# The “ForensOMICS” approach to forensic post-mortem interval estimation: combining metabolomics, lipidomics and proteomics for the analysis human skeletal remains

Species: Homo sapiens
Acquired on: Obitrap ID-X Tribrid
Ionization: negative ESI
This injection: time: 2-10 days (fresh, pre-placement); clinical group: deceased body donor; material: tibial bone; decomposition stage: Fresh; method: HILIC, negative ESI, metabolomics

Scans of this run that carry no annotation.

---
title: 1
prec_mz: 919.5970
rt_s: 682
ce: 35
mz_values: [741.6036,873.6981]
intensity_values: [999,323]

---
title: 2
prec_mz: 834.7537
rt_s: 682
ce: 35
mz_values: [99.0458,112.9846,214.2534,245.0784,281.2465,510.1339,530.1810,620.3138,628.5218,655.5474,656.5519,672.4883,703.6711,788.6494]
intensity_values: [60,80,120,98,181,129,130,132,408,278,999,134,125,817]

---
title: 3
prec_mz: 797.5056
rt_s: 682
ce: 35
mz_values: [107.0523,125.8488,127.8313,134.0936,199.7904,207.1684,210.0106,370.7228,406.4877,511.4436,545.9482,609.3429,619.4034,714.3346,751.5003]
intensity_values: [125,148,172,149,197,176,211,203,214,207,209,218,766,216,999]

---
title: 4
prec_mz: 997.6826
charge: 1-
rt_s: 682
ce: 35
mz_values: [98.0675,99.9467,114.9865,122.0857,122.8831,175.8855,190.9935,238.8146,250.8445,385.3323,535.4835,617.3340,687.4847,819.5806,891.6159]
intensity_values: [81,73,74,75,85,130,116,130,134,127,139,170,201,999,214]

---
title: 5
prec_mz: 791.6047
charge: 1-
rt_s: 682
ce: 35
mz_values: [87.9809,93.9791,135.1602,141.1720,167.7965,184.0717,264.3197,276.3429,308.2027,316.3150,321.2245,576.6319,627.5182,655.5494,745.5992]
intensity_values: [47,58,64,73,100,80,101,79,86,106,86,98,436,978,999]

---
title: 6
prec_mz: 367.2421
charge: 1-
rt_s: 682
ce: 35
mz_values: [131.0398,174.9759,196.1024,197.9037,212.7664,224.0759,251.8322,324.0912]
intensity_values: [259,259,241,289,272,295,255,999]

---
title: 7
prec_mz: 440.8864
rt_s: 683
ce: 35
mz_values: [102.1362,146.9603,174.9551,212.9012,246.1816,246.8260,292.0110,304.9124,330.3093]
intensity_values: [48,255,999,43,53,51,51,773,46]

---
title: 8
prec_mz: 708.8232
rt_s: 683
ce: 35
mz_values: [164.9274,174.9563,368.8893,432.8903,489.5362,552.5535,674.8880]
intensity_values: [999,454,669,280,354,372,319]

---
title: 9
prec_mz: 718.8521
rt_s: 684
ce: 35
mz_values: [98.9522,105.1082,137.0055,174.9561,242.9434,251.9532,255.3042,258.8076,310.9303,322.0419,336.4062,357.0380,378.9189,470.0023,509.2748,672.3660]
intensity_values: [166,176,174,999,463,174,165,170,300,165,180,191,403,181,190,238]

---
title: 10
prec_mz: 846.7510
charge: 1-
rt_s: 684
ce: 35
mz_values: [137.1403,165.1046,185.2112]
intensity_values: [917,913,999]

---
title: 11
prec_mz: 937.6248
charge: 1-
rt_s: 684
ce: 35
mz_values: [110.9034,172.1508,480.1671,892.6221]
intensity_values: [70,104,113,999]

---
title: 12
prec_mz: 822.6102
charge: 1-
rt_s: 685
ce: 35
mz_values: [88.9910,98.8676,160.1235,198.7965,300.1573,321.3077,333.6708,400.3139,414.8743,679.5214,727.2487,764.7998,800.5308]
intensity_values: [327,397,693,650,785,724,743,830,719,834,882,764,999]

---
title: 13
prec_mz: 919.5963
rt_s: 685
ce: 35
mz_values: [609.5060,741.6039,873.6998]
intensity_values: [44,999,359]

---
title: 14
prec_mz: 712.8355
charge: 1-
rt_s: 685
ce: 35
mz_values: [84.1129,116.8506,174.9563,304.9146,372.9015,379.4356,440.8896]
intensity_values: [132,127,657,999,257,163,258]

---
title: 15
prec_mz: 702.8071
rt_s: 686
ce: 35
mz_values: [84.8784,174.9559,185.8565,199.9869,280.7556,294.8850,304.9126,430.8601]
intensity_values: [373,999,524,417,373,731,896,722]

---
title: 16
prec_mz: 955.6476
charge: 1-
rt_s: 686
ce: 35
mz_values: [209.8285,291.8792,570.2993,577.2147,690.5007,696.5104,722.1588,777.5417,802.5729,819.5797,891.6193,909.6459,951.6699]
intensity_values: [41,43,41,49,44,54,44,337,61,171,48,999,54]

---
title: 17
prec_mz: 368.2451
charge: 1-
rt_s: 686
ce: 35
mz_values: [65.0034,65.9841,87.0527,96.9972,108.0309,215.8877,224.0763,230.8246,291.2847,296.0973,324.0918]
intensity_values: [339,377,383,315,294,323,808,353,339,508,999]

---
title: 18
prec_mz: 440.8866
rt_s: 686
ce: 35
mz_values: [126.8741,146.9601,159.1465,174.9550,192.9745,210.1713,304.9123,385.7113]
intensity_values: [45,315,56,999,45,52,812,61]

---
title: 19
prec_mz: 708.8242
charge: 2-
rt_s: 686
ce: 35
mz_values: [123.3115,133.2719,153.1399,155.5313,164.9261,173.4065,173.8286,174.9542,206.1497,209.4978,232.9134,242.9427,279.5444,300.8997,302.6958,368.8878,907.9581]
intensity_values: [111,62,62,72,153,999,71,78,79,69,91,124,83,97,91,108,92]

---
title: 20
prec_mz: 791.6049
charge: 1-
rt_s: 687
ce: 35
mz_values: [106.8569,115.9591,134.0606,163.8081,373.7138,397.2687,399.9720,407.1168,627.5205,655.5494,745.3962,745.5989]
intensity_values: [54,61,70,91,93,96,97,87,242,999,99,694]

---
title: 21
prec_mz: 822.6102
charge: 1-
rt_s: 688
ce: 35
mz_values: [116.0010,125.0464,157.9810,223.2650,265.7924,307.8261,309.2341,392.2341,742.4531]
intensity_values: [696,742,814,946,999,953,943,968,962]

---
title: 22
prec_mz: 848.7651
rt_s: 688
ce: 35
mz_values: [189.8783,281.2460,373.1651,382.7941,404.7602,456.1160,669.5646,670.5675,802.6622,815.0742]
intensity_values: [278,289,297,295,350,278,396,999,639,355]

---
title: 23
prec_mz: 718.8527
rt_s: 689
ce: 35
mz_values: [96.0975,163.1228,174.9561,185.0975,190.8111,192.7688,242.9434,267.7009,376.3041,378.9173,456.3062,473.4120,520.9758]
intensity_values: [393,375,999,356,330,349,768,429,388,490,338,391,358]

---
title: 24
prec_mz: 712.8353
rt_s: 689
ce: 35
mz_values: [86.0890,89.8615,99.8756,163.1923,174.9563,304.9145,399.0824,470.9091,516.8887,566.1494,597.3292]
intensity_values: [255,221,276,264,900,999,270,266,233,286,328]

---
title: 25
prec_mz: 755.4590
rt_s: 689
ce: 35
mz_values: [86.1226,164.9433,284.8000,577.3573,619.4041,709.4521]
intensity_values: [190,395,436,999,970,724]

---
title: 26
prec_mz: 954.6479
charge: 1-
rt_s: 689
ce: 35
mz_values: [113.9363,126.0411,127.1453,134.0366,134.9682,175.0528,312.1669,336.0710,449.0871,670.0481,737.3779,778.5476,820.5856,857.6118,910.6445]
intensity_values: [58,98,99,76,61,97,104,99,110,101,108,265,300,105,999]

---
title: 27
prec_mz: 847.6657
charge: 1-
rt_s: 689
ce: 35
mz_values: [152.8999,199.0106,332.8179,352.0936,361.2776,395.4185,432.0551,627.5200,632.5145,669.5656,695.2294,720.4499,786.7940,801.6627]
intensity_values: [202,222,270,255,295,244,261,444,300,999,292,259,261,665]

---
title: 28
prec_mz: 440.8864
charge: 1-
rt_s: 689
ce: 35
mz_values: [111.0209,146.9602,147.9813,174.9550,188.1935,207.8313,304.9123,316.3086,337.1097]
intensity_values: [41,364,50,999,50,42,911,46,43]

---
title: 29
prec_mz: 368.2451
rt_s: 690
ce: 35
mz_values: [111.1241,194.2173,224.0756,268.0658,296.0975,324.0916,341.0654]
intensity_values: [330,310,724,471,609,999,333]

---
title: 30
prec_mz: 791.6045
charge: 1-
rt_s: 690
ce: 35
mz_values: [90.1276,111.8798,148.9199,206.9224,208.8542,223.0808,286.2249,469.5212,581.8375,624.9642,627.5198,651.1889,655.5497,679.0583,699.5608,741.4161,745.5998]
intensity_values: [68,74,118,104,113,111,127,149,162,137,467,134,999,134,208,163,945]
